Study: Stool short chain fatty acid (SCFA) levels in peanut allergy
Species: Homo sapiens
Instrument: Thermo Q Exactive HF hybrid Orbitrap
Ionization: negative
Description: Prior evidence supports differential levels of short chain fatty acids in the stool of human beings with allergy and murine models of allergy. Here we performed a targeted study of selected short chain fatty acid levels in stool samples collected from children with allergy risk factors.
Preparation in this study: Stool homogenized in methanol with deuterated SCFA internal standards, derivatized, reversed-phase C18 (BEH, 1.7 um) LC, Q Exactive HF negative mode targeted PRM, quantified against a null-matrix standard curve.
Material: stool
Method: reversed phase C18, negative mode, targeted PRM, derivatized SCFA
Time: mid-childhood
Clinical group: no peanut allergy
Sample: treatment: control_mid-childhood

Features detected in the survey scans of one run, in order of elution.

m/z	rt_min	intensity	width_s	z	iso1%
434.998	8.20	1.8e4	4	-	-
232.935	8.20	1.8e4	5	-	-
300.902	8.20	1.6e4	13	-	-
289.032	8.21	2.3e4	89	-	-
374.907	8.21	1.6e4	61	-	-
443.866	8.21	1.5e4	8	-	-
212.998	8.21	9.6e3	11	-	-
187.038	8.21	1.9e4	11	-	-
327.974	8.21	1.8e4	32	-	-
153.932	8.21	1.7e4	15	-	-
156.894	8.21	1.3e4	12	-	-
277.995	8.21	1.0e4	6	-	-
183.007	8.21	9.5e3	21	-	-
207.984	8.21	8.1e3	35	-	-
176.817	8.22	2.5e4	7	-	-
241.892	8.22	2.0e4	44	-	-
340.024	8.22	1.7e4	2	-	-
178.993	8.22	1.4e4	32	-	-
159.893	8.22	1.3e4	49	-	-
197.075	8.22	9.8e3	15	-	-
258.916	8.22	1.5e4	54	-	-
213.104	8.22	1.3e4	25	-	-
188.933	8.22	9.9e3	18	-	-
286.912	8.22	9.4e3	36	-	-
333.938	8.22	9.4e3	1	-	-
158.892	8.22	9.3e3	25	-	-
494.120	8.23	1.2e4	2	-	-
261.892	8.23	1.1e4	25	-	-
219.950	8.23	1.0e4	55	-	-
249.019	8.23	9.0e3	44	-	-
301.032	8.23	8.8e3	47	-	-
302.899	8.23	8.7e3	57	-	-
304.917	8.23	1.0e4	57	-	-
171.066	8.23	8.9e3	12	-	-
175.018	8.23	8.6e3	2	-	-
481.013	8.23	7.3e3	1	-	-
362.941	8.23	7.3e3	7	-	-
325.901	8.23	6.6e3	4	-	-
199.921	8.24	2.3e4	63	-	-
164.895	8.24	1.0e4	20	-	-
265.911	8.24	2.0e4	68	-	-
162.838	8.24	1.1e4	59	-	-
252.994	8.24	9.0e3	4	-	-
187.873	8.24	8.8e3	45	-	-
155.931	8.24	7.1e3	4	-	-
154.991	8.24	6.1e3	3	-	-
314.851	8.24	5.9e3	2	-	-
307.875	8.24	8.2e3	28	-	-
168.029	8.24	7.4e3	6	-	-
278.990	8.24	7.3e3	17	-	-
165.894	8.25	1.5e4	59	-	-
160.841	8.25	1.2e4	37	-	-
208.072	8.25	8.2e3	2	-	-
219.005	8.25	6.9e3	1	-	-
333.898	8.25	7.5e3	15	-	-
218.963	8.25	7.4e3	3	-	-
190.947	8.25	7.2e3	4	-	-
273.000	8.25	6.9e3	5	-	-
153.016	8.25	6.4e3	2	-	-
227.031	8.26	7.6e3	16	-	-
288.937	8.26	6.6e3	5	-	-
365.008	8.26	6.5e3	3	-	-
195.925	8.26	6.0e3	5	-	-
355.004	8.26	6.2e3	2	-	-
211.830	8.26	5.8e3	2	-	-
445.112	8.27	1.1e4	3	-	-
209.919	8.27	6.1e3	2	-	-
488.829	8.27	7.9e3	6	-	-
226.918	8.27	7.9e3	12	-	-
225.915	8.27	6.8e3	12	-	-
377.045	8.27	6.0e3	3	-	-
186.887	8.28	7.4e3	10	-	-
181.011	8.28	7.0e3	1	-	-
242.986	8.28	5.6e3	3	-	-
234.158	8.28	7.7e3	30	-	-
200.919	8.28	6.5e3	10	-	-
375.029	8.28	5.9e3	4	-	-
369.019	8.29	7.4e3	17	-	-
312.172	8.29	7.2e3	5	-	-
295.041	8.29	6.2e3	5	-	-
299.027	8.30	1.9e4	3	-	-
282.950	8.30	1.6e4	61	-	-
170.987	8.30	1.5e4	2	-	-
363.043	8.30	9.7e3	2	-	-
231.008	8.30	7.1e3	2	-	-
222.911	8.30	6.8e3	5	-	-
411.855	8.30	5.6e3	3	-	-
151.039	8.31	7.9e3	9	-	-
175.018	8.31	7.2e3	11	-	-
325.901	8.31	6.4e3	2	-	-
217.029	8.31	6.2e3	6	-	-
219.005	8.31	5.9e3	2	-	-
301.918	8.31	1.5e4	61	-	-
207.025	8.31	1.0e4	28	-	-
252.994	8.31	7.4e3	7	-	-
310.996	8.31	5.9e3	2	-	-
243.009	8.31	5.8e3	4	-	-
251.822	8.31	5.5e3	3	-	-
349.938	8.32	2.5e4	76	-	-
260.004	8.32	6.3e3	6	-	-
279.955	8.32	1.7e4	51	-	-
259.816	8.33	1.4e4	59	-	-
352.988	8.33	6.7e3	6	-	-
325.862	8.33	1.2e4	60	-	-
233.024	8.33	7.5e3	6	-	-
211.830	8.33	7.2e3	6	-	-
297.000	8.33	6.6e3	3	-	-
242.875	8.33	6.4e3	4	-	-
186.982	8.33	5.8e3	6	-	-
195.004	8.33	5.6e3	8	-	-
168.991	8.33	5.5e3	4	-	-
255.006	8.34	7.3e3	3	-	-
293.885	8.34	1.5e4	62	-	-
342.825	8.34	8.2e3	34	-	-
226.900	8.34	7.6e3	14	-	-
420.841	8.35	2.0e4	61	-	-
231.008	8.35	8.4e3	2	-	-
222.983	8.35	6.4e3	4	-	-
298.887	8.35	5.8e3	5	-	-
207.877	8.35	7.1e3	10	-	-
305.918	8.35	6.7e3	6	-	-
379.004	8.35	7.0e3	9	-	-
213.113	8.36	8.5e3	9	-	-
256.846	8.36	7.2e3	9	-	-
310.996	8.36	6.8e3	2	-	-
153.016	8.36	6.6e3	7	-	-
237.015	8.36	6.5e3	6	-	-
251.822	8.36	5.9e3	4	-	-
160.982	8.36	5.5e3	3	-	-
231.007	8.37	7.8e3	3	-	-
339.909	8.37	7.5e3	15	-	-
429.860	8.37	5.9e3	5	-	-
221.842	8.37	5.7e3	6	-	-
314.851	8.37	5.6e3	6	-	-
170.832	8.37	1.7e4	59	-	-
218.963	8.37	7.6e3	5	-	-
222.911	8.38	7.2e3	7	-	-
316.198	8.38	1.5e4	3	-	-
235.863	8.38	1.2e4	4	-	-
436.877	8.38	6.3e3	6	-	-
375.029	8.38	5.5e3	2	-	-
263.889	8.39	7.7e3	33	-	-
389.007	8.39	5.4e3	3	-	-
315.833	8.39	1.2e4	60	-	-
322.977	8.39	6.0e3	3	-	-
338.100	8.40	7.6e3	3	-	-
295.041	8.40	7.1e3	4	-	-
287.913	8.40	5.8e3	3	-	-
355.862	8.40	5.8e3	6	-	-
399.920	8.40	5.6e3	7	-	-
239.092	8.41	2.5e4	11	-	-
235.990	8.41	2.2e4	12	-	-
314.851	8.41	5.7e3	3	-	-
249.964	8.41	6.9e3	16	-	-
168.991	8.41	5.9e3	3	-	-
231.008	8.42	7.7e3	4	-	-
317.830	8.42	7.0e3	12	-	-
195.810	8.42	2.7e4	61	-	-
218.988	8.42	2.0e4	13	-	-
297.017	8.42	6.9e3	9	-	-
417.117	8.42	1.7e4	3	-	-
273.918	8.42	1.3e4	61	-	-
184.895	8.42	6.6e3	9	-	-
377.044	8.42	6.4e3	5	-	-
262.976	8.42	6.2e3	2	-	-
329.043	8.42	5.9e3	4	-	-
191.019	8.42	5.8e3	3	-	-
190.993	8.43	1.2e4	4	-	-
153.868	8.43	9.5e3	55	-	-
287.045	8.43	7.5e3	1	-	-
154.918	8.43	7.1e3	9	-	-
269.026	8.43	7.8e3	25	-	-
227.011	8.43	6.6e3	6	-	-
372.902	8.43	6.2e3	2	-	-
238.047	8.44	9.7e3	7	-	-
174.997	8.44	7.9e3	32	-	-
350.013	8.44	6.6e3	3	-	-
481.013	8.44	6.3e3	2	-	-
355.004	8.44	6.0e3	5	-	-
327.048	8.44	5.8e3	11	-	-
162.998	8.44	8.3e3	18	-	-
343.906	8.44	7.5e3	24	-	-
202.997	8.44	6.1e3	5	-	-
214.048	8.44	5.9e3	6	-	-
155.931	8.44	5.6e3	3	-	-
496.173	8.45	8.9e3	2	-	-
226.918	8.45	7.8e3	14	-	-
488.829	8.45	6.4e3	7	-	-
350.992	8.45	5.7e3	2	-	-
217.009	8.45	5.6e3	3	-	-
306.073	8.45	2.5e4	3	-	-
267.848	8.45	2.1e4	60	-	-
170.987	8.45	1.3e4	7	-	-
364.098	8.45	9.4e3	3	-	-
275.906	8.45	8.2e3	34	-	-
233.024	8.45	6.5e3	4	-	-
208.072	8.46	8.6e3	18	-	-
324.017	8.46	8.4e3	47	-	-
168.029	8.46	6.7e3	9	-	-
450.167	8.46	2.7e4	3	1	29
